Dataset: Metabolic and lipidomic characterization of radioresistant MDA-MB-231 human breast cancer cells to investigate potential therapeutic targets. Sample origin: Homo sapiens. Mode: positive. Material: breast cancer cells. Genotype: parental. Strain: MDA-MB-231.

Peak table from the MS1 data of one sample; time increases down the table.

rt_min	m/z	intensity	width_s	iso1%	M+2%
0.86	1034.7	1.6e4	8	-	-
0.86	797.9	1.5e4	7	-	-
0.86	790.7	1.4e4	2	-	-
0.86	578.9	2.7e4	2	-	-
0.86	799.9	2.2e4	8	-	-
0.86	798.5	2.2e4	5	-	-
0.86	733.1	1.9e4	1	-	-
0.86	834.6	1.8e4	6	-	-
0.86	685.1	1.7e4	8	-	-
0.87	533.2	1.8e4	3	-	-
0.87	577.8	1.7e4	2	-	-
0.87	641.4	1.6e4	1	-	-
0.87	985.4	2.5e4	8	-	-
0.87	792.5	2.2e4	16	-	-
0.87	702.5	1.8e4	2	-	-
0.87	782.2	1.7e4	0	-	-
0.87	1014.3	2.5e4	9	-	-
0.87	763.5	1.5e4	7	-	-
0.87	641.8	1.5e4	3	-	-
0.87	757.9	2.1e4	2	-	-
0.87	1014.7	1.9e4	3	-	-
0.87	703.6	1.8e4	2	-	-
0.87	686.1	1.6e4	6	-	-
0.87	836.2	1.5e4	1	-	-
0.87	612.9	1.5e4	1	-	-
0.87	817.3	2.6e4	3	-	-
0.87	626.9	2.3e4	6	-	-
0.87	825.9	1.7e4	9	-	-
0.87	775.5	1.7e4	4	-	-
0.87	769.4	1.6e4	4	-	-
0.87	1054.9	1.5e4	1	-	-
0.87	747.1	1.5e4	3	-	-
0.87	793.5	1.4e4	7	-	-
0.87	894.3	1.4e4	2	-	-
0.88	733.5	2.8e4	6	-	-
0.88	1058.2	2.0e4	2	-	-
0.88	537.2	2.0e4	1	57	-
0.88	735.4	1.7e4	8	-	-
0.88	591.9	1.6e4	7	-	-
0.88	590.8	1.6e4	4	-	-
0.88	744.5	1.6e4	4	-	-
0.88	811.6	1.5e4	6	-	-
0.88	1045.1	1.5e4	1	-	-
0.88	632.5	1.5e4	3	-	-
0.88	795.7	2.0e4	4	-	-
0.88	600.9	1.9e4	4	-	-
0.88	985.0	1.8e4	3	100	-
0.88	796.3	1.6e4	3	-	-
0.88	1013.7	3.0e4	1	-	-
0.88	564.5	1.8e4	1	-	-
0.88	812.8	1.5e4	2	-	-
0.88	705.6	1.5e4	1	-	-
0.88	819.8	3.1e4	4	-	-
0.88	733.9	2.5e4	1	-	-
0.88	718.4	2.3e4	8	65	-
0.88	821.3	2.0e4	4	-	-
0.88	508.6	2.0e4	7	-	-
0.88	522.5	1.7e4	9	-	-
0.88	796.3	1.7e4	10	-	-
0.88	623.7	1.5e4	6	-	-
0.88	768.2	1.5e4	3	-	-
0.88	838.8	1.4e4	3	-	-
0.88	1009.6	2.6e4	2	-	-
0.88	817.1	2.4e4	1	-	-
0.88	835.9	2.1e4	1	-	-
0.88	615.2	1.8e4	1	-	-
0.88	776.1	1.7e4	3	-	-
0.88	1053.7	1.5e4	2	-	-
0.88	1056.9	1.5e4	6	-	-
0.89	1060.3	1.9e4	1	-	-
0.89	522.9	1.7e4	5	-	-
0.89	734.0	1.7e4	2	-	-
0.89	825.6	1.4e4	4	-	-
0.89	1008.8	2.3e4	2	-	-
0.89	607.0	1.8e4	17	-	-
0.89	795.5	1.7e4	10	-	-
0.89	616.6	1.7e4	10	-	-
0.89	706.4	2.4e4	9	-	-
0.89	816.1	2.4e4	11	-	-
0.89	775.1	2.2e4	12	-	-
0.89	895.9	2.1e4	12	-	-
0.89	822.6	2.0e4	9	-	-
0.89	1042.3	1.6e4	8	85	-
0.89	822.6	2.0e4	12	-	-
0.89	794.5	1.7e4	7	-	-
0.89	894.7	1.4e4	4	-	-
0.89	624.2	1.4e4	2	-	-
0.90	508.5	2.5e4	1	-	-
0.90	721.4	2.4e4	5	-	-
0.90	790.3	2.2e4	14	-	-
0.90	704.5	2.2e4	6	-	-
0.90	1014.5	2.1e4	2	-	-
0.90	706.6	2.0e4	2	-	-
0.90	776.4	1.9e4	5	-	-
0.90	784.0	1.5e4	3	-	-
0.90	734.5	3.0e4	9	-	-
0.90	687.3	1.6e4	3	-	-
0.90	522.1	1.5e4	3	-	-
0.90	625.4	1.5e4	2	-	-
0.90	814.6	2.1e4	6	-	-
0.90	770.5	1.6e4	8	-	-
0.90	830.5	1.5e4	6	-	-
0.90	773.1	1.5e4	8	-	-
0.90	944.4	1.4e4	5	-	-
0.90	1168.2	1.4e4	4	73	-
0.90	804.9	2.8e4	3	-	-
0.90	612.6	1.7e4	2	-	-
0.90	758.1	2.6e4	1	-	-
0.90	944.1	2.0e4	6	-	-
0.90	590.9	1.8e4	7	-	-
0.90	808.9	1.7e4	2	-	-
0.90	1070.8	1.5e4	5	-	-
0.91	508.7	2.2e4	3	44	-
0.91	748.5	2.4e4	3	-	-
0.91	832.4	2.0e4	13	-	-
0.91	703.5	2.0e4	6	-	-
0.91	585.4	1.9e4	4	-	-
0.91	776.2	1.8e4	3	-	-
0.91	747.6	1.8e4	5	-	-
0.91	1008.7	1.8e4	5	-	-
0.91	799.1	1.8e4	7	-	-
0.91	1037.4	1.6e4	6	-	-
0.91	1169.2	1.6e4	9	-	-
0.91	684.0	2.5e4	9	-	-
0.91	563.6	2.4e4	2	-	-
0.91	614.9	2.0e4	5	-	-
0.91	622.6	1.7e4	2	-	-
0.91	724.4	1.6e4	3	-	-
0.91	576.3	2.6e4	7	-	-
0.91	768.5	2.1e4	3	-	-
0.91	1070.4	1.7e4	3	-	-
0.91	828.7	1.6e4	2	-	-
0.91	722.4	1.6e4	2	-	-
0.91	790.6	1.5e4	1	-	-
0.91	762.8	2.0e4	2	-	-
0.91	824.2	1.9e4	1	-	-
0.91	835.1	1.8e4	3	69	-
0.91	792.5	1.8e4	5	-	-
0.91	805.8	1.8e4	1	-	-
0.91	1036.8	1.7e4	5	-	-
0.91	622.9	1.6e4	14	-	-
0.92	758.1	2.8e4	3	-	-
0.92	1010.0	2.4e4	1	-	-
0.92	834.0	2.0e4	4	-	-
0.92	591.3	1.7e4	2	-	-
0.92	756.5	1.6e4	6	-	-
0.92	687.9	1.6e4	11	-	-
0.92	590.7	1.5e4	2	-	-
0.92	639.3	1.5e4	8	-	-
0.92	798.3	1.5e4	5	-	-
0.92	718.5	2.9e4	4	-	-
0.92	627.0	2.1e4	12	-	-
0.92	747.3	2.1e4	1	-	-
0.92	504.6	1.8e4	4	-	-
0.92	634.0	1.6e4	2	-	-
0.92	1038.7	1.5e4	5	-	-
0.92	810.6	2.3e4	10	-	-
0.92	796.7	1.8e4	14	-	-
0.92	596.8	1.5e4	12	-	-
0.92	782.8	2.3e4	2	-	-
0.92	806.4	1.8e4	11	57	-
0.92	896.6	1.7e4	4	-	-
0.92	707.5	1.5e4	6	-	-
0.92	793.2	1.5e4	3	-	-
0.93	814.9	2.6e4	16	-	-
0.93	815.0	1.9e4	4	-	-
0.93	809.8	1.6e4	9	-	-
0.93	808.0	1.4e4	1	-	-
0.93	616.9	1.8e4	7	-	-
0.93	835.5	1.4e4	6	-	-
0.93	806.7	2.0e4	2	-	-
0.93	792.5	1.7e4	4	-	-
0.93	1035.9	1.6e4	11	-	-
0.93	611.4	3.0e4	6	-	-
0.93	789.5	2.9e4	6	-	-
0.93	684.0	2.4e4	6	-	-
0.93	831.8	2.0e4	7	-	-
0.93	615.5	1.6e4	1	-	-
0.93	686.9	1.4e4	2	-	-
0.93	785.4	2.9e4	2	-	-
0.93	585.1	2.6e4	7	-	-
0.93	805.1	2.3e4	5	-	-
0.93	686.3	1.8e4	6	68	-
0.93	822.1	1.6e4	6	-	-
0.93	986.1	1.6e4	0	-	-
0.93	770.6	1.6e4	5	-	-
0.93	598.5	1.6e4	4	-	-
0.94	592.9	3.1e4	8	-	-
0.94	608.7	2.9e4	8	-	-
0.94	895.8	2.4e4	4	-	-
0.94	774.7	2.2e4	17	-	-
0.94	817.8	1.8e4	1	-	-
0.94	798.8	1.7e4	2	-	-
0.94	677.0	1.6e4	15	-	-
0.94	814.7	2.3e4	4	-	-
0.94	1036.5	1.8e4	9	-	-
0.94	596.9	1.5e4	5	-	-
0.94	593.9	2.9e4	4	-	-
0.94	895.4	2.1e4	2	-	-
0.94	592.0	1.8e4	6	-	-
